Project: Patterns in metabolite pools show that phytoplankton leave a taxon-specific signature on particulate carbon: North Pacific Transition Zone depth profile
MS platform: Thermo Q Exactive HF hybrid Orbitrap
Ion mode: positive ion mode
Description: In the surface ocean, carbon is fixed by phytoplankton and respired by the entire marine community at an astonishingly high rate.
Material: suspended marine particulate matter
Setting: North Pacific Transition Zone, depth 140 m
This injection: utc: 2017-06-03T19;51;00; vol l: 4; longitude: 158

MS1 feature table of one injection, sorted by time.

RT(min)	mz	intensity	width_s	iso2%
20.69	202.997	3.3e4	23	-
20.70	396.970	2.3e5	359	-
20.72	268.027	3.8e4	51	-
20.75	122.689	5.9e4	38	-
20.75	123.393	5.5e4	28	-
20.75	139.028	5.3e4	5	-
20.75	331.962	3.8e4	17	-
20.76	163.526	5.7e4	43	-
20.76	164.611	5.4e4	32	-
20.79	130.123	3.5e4	13	-
20.79	211.097	3.3e4	16	-
20.79	124.076	3.3e4	57	-
20.81	227.526	4.6e4	26	-
20.82	184.057	6.9e4	42	-
20.82	123.007	5.2e4	14	-
20.82	115.095	4.9e4	15	-
20.82	223.096	4.0e4	42	-
20.82	185.032	3.5e4	18	-
20.82	210.087	3.3e4	6	-
20.84	454.960	6.4e4	74	-
20.84	95.086	4.2e4	72	-
20.84	105.034	3.7e4	67	-
20.85	177.055	4.1e4	228	-
20.85	528.353	3.4e4	45	-
20.87	650.883	4.6e4	145	-
20.88	221.897	6.8e4	42	-
20.88	120.091	4.5e4	27	-
20.88	137.071	3.5e4	38	-
20.90	121.966	9.6e4	80	-
20.90	202.039	9.1e4	111	-
20.90	731.853	4.9e4	9	-
20.90	603.893	4.5e4	67	-
20.90	818.822	4.1e4	36	-
20.90	277.199	3.6e4	41	-
20.90	251.985	3.6e4	25	-
20.90	504.913	3.4e4	32	-
20.90	523.895	3.3e4	6	-
20.91	95.049	5.2e4	33	-
20.91	225.037	5.0e4	38	-
20.91	365.207	3.9e4	23	-
20.91	104.107	3.5e4	24	-
20.93	154.036	3.5e4	6	-
20.99	132.965	2.3e5	106	-
20.99	207.124	4.4e4	9	-
21.00	153.039	3.9e4	125	-
21.02	137.056	4.3e4	51	-
21.03	227.529	4.8e4	15	-
21.03	330.965	3.6e4	21	-
21.05	85.077	1.0e5	4	-
21.05	126.077	3.4e4	32	-
21.05	142.064	3.2e4	51	-
21.09	712.879	4.7e4	21	-
21.09	154.036	3.4e4	16	-
21.09	101.985	3.3e4	12	-
21.14	85.051	6.5e4	124	-
21.15	365.207	3.5e4	7	-
21.17	211.096	3.5e4	22	-
21.18	115.059	1.1e5	9	-
21.20	648.885	7.0e4	78	-
21.20	272.009	4.8e4	78	-
21.20	84.058	4.3e4	125	-
21.20	108.081	3.9e4	29	-
21.20	127.050	3.2e4	49	-
21.21	143.055	1.2e5	256	-
21.21	99.041	6.1e4	93	-
21.21	523.895	3.4e4	14	-
21.21	201.021	3.4e4	6	-
21.23	416.978	7.3e4	116	-
21.23	142.048	6.4e4	36	-
21.24	542.940	1.3e5	235	-
21.24	329.964	7.4e4	54	-
21.24	187.144	3.7e4	85	-
21.26	354.978	5.6e4	162	-
21.26	277.199	3.8e4	42	-
21.26	731.853	3.8e4	23	-
21.26	185.095	3.7e4	82	-
21.26	816.824	3.4e4	24	-
21.27	626.909	4.9e4	106	-
21.27	119.036	3.6e4	40	-
21.29	148.097	5.2e4	40	-
21.29	733.852	4.4e4	79	-
21.29	167.107	3.7e4	21	-
21.29	90.055	3.3e4	55	-
21.30	104.082	6.8e4	31	-
21.30	156.983	4.5e4	24	-
21.30	773.830	3.4e4	11	-
21.32	545.939	4.9e4	32	-
21.32	225.037	4.5e4	22	-
21.32	156.038	4.1e4	122	-
21.32	222.057	3.5e4	7	-
21.32	207.124	3.5e4	32	-
21.32	141.014	3.4e4	11	-
21.33	227.529	3.7e4	10	-
21.35	139.028	5.8e4	22	-
21.36	280.999	5.2e4	162	-
21.38	144.052	8.2e4	175	-
21.38	142.048	6.1e4	7	-
21.38	112.076	3.7e4	81	-
21.42	544.939	9.8e4	106	-
21.42	228.069	6.8e4	52	-
